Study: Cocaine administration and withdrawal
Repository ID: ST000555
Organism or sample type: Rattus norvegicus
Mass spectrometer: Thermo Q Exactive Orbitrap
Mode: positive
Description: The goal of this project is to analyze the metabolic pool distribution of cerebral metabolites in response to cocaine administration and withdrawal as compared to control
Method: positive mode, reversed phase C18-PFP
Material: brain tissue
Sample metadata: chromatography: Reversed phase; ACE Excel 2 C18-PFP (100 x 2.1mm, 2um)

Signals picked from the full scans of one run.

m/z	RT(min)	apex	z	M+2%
315.0	3.47	7.4e4	-	-
379.5	3.47	7.1e4	-	-
241.1	3.47	7.1e4	-	-
605.8	3.47	6.6e4	-	-
270.0	3.47	6.4e4	1	-
683.7	3.47	6.2e4	-	-
704.3	3.47	6.0e4	1	-
312.0	3.47	6.0e4	-	-
919.8	3.47	5.8e4	-	-
423.2	3.47	5.5e4	-	-
606.9	3.47	5.3e4	-	-
396.6	3.47	4.8e4	-	-
424.2	3.47	4.5e4	-	-
610.9	3.47	4.4e4	-	-
763.5	3.47	4.2e4	-	-
749.2	3.47	4.2e4	-	-
436.8	3.47	3.8e4	-	-
219.1	3.47	3.7e4	-	-
851.5	3.47	3.7e4	-	-
970.1	3.47	3.7e4	-	-
468.3	3.47	3.7e4	-	-
775.3	3.47	3.6e4	-	-
682.6	3.47	3.5e4	-	-
861.1	3.47	3.5e4	-	-
870.1	3.47	3.3e4	-	-
637.7	3.47	3.3e4	-	-
256.1	3.47	3.2e4	-	-
242.1	3.47	3.2e4	-	-
332.9	3.47	3.1e4	-	-
434.5	3.47	2.9e4	-	-
767.1	3.48	1.3e5	-	-
445.9	3.48	1.1e5	-	-
602.9	3.48	1.1e5	-	-
925.6	3.48	8.9e4	-	-
448.0	3.48	8.2e4	-	-
250.1	3.48	7.8e4	-	-
415.2	3.48	7.4e4	-	-
255.2	3.48	7.3e4	-	-
298.0	3.48	5.9e4	-	-
796.4	3.48	5.7e4	-	-
249.3	3.48	5.2e4	-	-
296.0	3.48	4.3e4	-	-
687.7	3.48	3.7e4	-	-
375.2	3.48	3.6e4	-	-
863.3	3.48	3.6e4	-	-
775.9	3.48	3.6e4	-	-
602.0	3.48	3.6e4	-	-
394.2	3.48	3.5e4	-	-
730.1	3.48	3.3e4	-	-
742.5	3.48	3.1e4	1	-
735.2	3.48	3.0e4	-	-
784.9	3.49	5.8e4	-	-
444.9	3.49	5.5e4	-	-
215.1	3.49	4.3e4	-	-
736.3	3.49	4.2e4	-	-
777.4	3.49	3.9e4	-	-
933.7	3.49	3.1e4	-	-
936.4	3.49	2.9e4	-	-
95.9	3.49	1.4e5	-	-
289.1	3.49	5.1e4	-	-
588.3	3.49	4.2e4	1	-
311.1	3.49	3.4e4	-	-
319.3	3.49	2.9e4	-	-
995.2	3.49	2.9e4	-	-
214.0	3.50	6.9e4	-	-
803.0	3.50	3.7e4	-	-
588.7	3.51	7.8e4	1	-
260.1	3.51	6.3e4	-	-
117.2	3.51	4.0e4	-	-
738.2	3.51	3.5e4	-	-
350.2	3.51	3.3e4	-	-
140.2	3.51	3.1e4	-	-
878.7	3.51	3.0e4	-	-
859.8	3.51	4.3e4	-	-
963.0	3.52	3.3e4	1	-
880.8	3.52	2.9e4	-	-
696.4	3.53	9.4e4	-	-
348.7	3.53	7.4e4	-	-
218.1	3.53	7.3e4	-	-
340.4	3.53	4.5e4	-	-
685.9	3.53	3.7e4	-	-
186.1	3.54	1.3e5	-	-
895.8	3.54	9.4e4	-	-
630.9	3.54	6.5e4	1	-
971.2	3.54	5.5e4	-	-
942.3	3.54	3.3e4	1	-
946.6	3.54	3.2e4	-	-
945.5	3.54	2.9e4	-	-
390.3	3.54	1.0e5	1	-
416.4	3.54	7.3e4	-	-
329.5	3.54	4.9e4	-	-
399.3	3.54	4.7e4	1	-
797.1	3.54	3.7e4	-	-
776.2	3.54	3.0e4	-	-
970.8	3.55	4.3e4	-	-
824.5	3.55	4.2e4	1	-
209.1	3.55	3.8e4	-	-
261.2	3.55	3.5e4	-	-
329.3	3.55	3.3e4	-	-
949.9	3.55	3.1e4	1	-
903.0	3.55	2.8e4	-	-
127.2	3.56	5.0e4	-	-
208.1	3.56	4.6e4	-	-
378.1	3.56	3.5e4	-	-
144.3	3.56	3.1e4	-	-
314.3	3.56	3.5e4	-	-
346.2	3.57	3.4e4	-	-
557.5	3.57	3.2e4	-	-
343.2	3.58	9.2e4	1	-
306.2	3.58	6.3e4	-	-
372.2	3.58	5.7e4	-	-
304.2	3.58	4.5e4	-	-
224.1	3.58	4.3e4	-	-
847.5	3.58	3.6e4	-	-
878.0	3.58	3.4e4	-	-
854.3	3.58	3.3e4	-	-
496.3	3.58	3.2e4	-	-
764.2	3.58	7.7e4	-	-
848.1	3.58	4.8e4	-	-
969.9	3.58	4.3e4	-	-
842.4	3.58	4.0e4	1	-
838.7	3.59	3.4e4	-	-
969.6	3.59	3.2e4	1	-
768.8	3.59	3.2e4	1	-
837.8	3.59	3.2e4	-	-
805.2	3.59	3.0e4	-	-
370.8	3.60	1.0e5	-	-
740.4	3.60	7.7e4	1	-
832.0	3.60	5.8e4	-	-
808.6	3.60	4.7e4	-	-
362.2	3.60	3.9e4	-	-
933.1	3.60	3.5e4	-	-
964.1	3.60	3.0e4	-	-
853.1	3.61	1.0e5	-	-
688.4	3.61	6.5e4	-	-
438.3	3.61	5.7e4	-	-
841.2	3.61	3.0e4	-	-
920.6	3.61	1.2e5	1	-
921.4	3.61	1.0e5	-	-
690.9	3.61	7.8e4	1	-
905.2	3.61	6.3e4	-	-
997.6	3.61	6.0e4	-	-
377.2	3.61	4.1e4	-	-
852.6	3.61	3.9e4	-	-
421.3	3.61	3.7e4	-	-
869.0	3.61	3.2e4	-	-
972.3	3.61	2.9e4	-	-
851.8	3.61	2.9e4	-	-
913.9	3.62	9.4e4	-	-
745.7	3.62	5.8e4	-	-
923.3	3.62	4.9e4	-	-
897.7	3.62	4.0e4	-	-
864.6	3.62	3.6e4	-	-
906.7	3.62	3.1e4	1	-
861.2	3.63	7.6e4	1	-
892.2	3.63	6.0e4	-	-
952.1	3.63	5.5e4	1	-
891.3	3.63	4.4e4	-	-
95.4	3.63	4.3e4	-	-
960.0	3.63	4.1e4	-	-
928.2	3.63	3.9e4	-	-
823.9	3.63	3.6e4	-	-
273.2	3.63	3.5e4	-	-
868.2	3.63	3.1e4	-	-
959.2	3.63	3.0e4	-	-
989.9	3.63	2.8e4	-	-
813.1	3.63	8.1e4	-	-
951.4	3.63	5.0e4	-	-
235.1	3.63	4.1e4	-	-
212.2	3.63	3.9e4	-	-
518.5	3.63	3.8e4	1	-
268.1	3.63	3.2e4	-	-
891.8	3.64	4.7e4	-	-
176.1	3.64	3.0e4	-	-
394.2	3.65	5.1e4	-	-
635.7	3.65	2.8e4	1	-
352.3	3.65	1.3e5	1	10
345.3	3.65	4.2e4	-	-
384.3	3.66	6.2e4	-	-
460.4	3.66	5.3e4	-	-
938.4	3.66	3.9e4	-	-
784.4	3.66	3.7e4	-	-
669.0	3.66	2.9e4	1	-
443.3	3.67	3.9e4	-	-
144.3	3.67	3.3e4	-	-
461.8	3.67	3.2e4	-	-
901.9	3.68	9.7e4	-	-
121.1	3.68	3.5e4	-	-
175.0	3.68	4.2e4	-	-
540.4	3.68	4.2e4	-	-
903.3	3.68	3.4e4	-	-
382.1	3.68	3.1e4	-	-
820.1	3.69	9.5e4	1	12
909.7	3.70	5.8e4	-	-
314.0	3.70	3.2e4	-	-
168.1	3.70	1.3e5	-	-
416.1	3.70	1.3e5	1	-
96.0	3.70	9.1e4	-	-
395.2	3.70	6.9e4	-	-
321.1	3.70	4.3e4	-	-
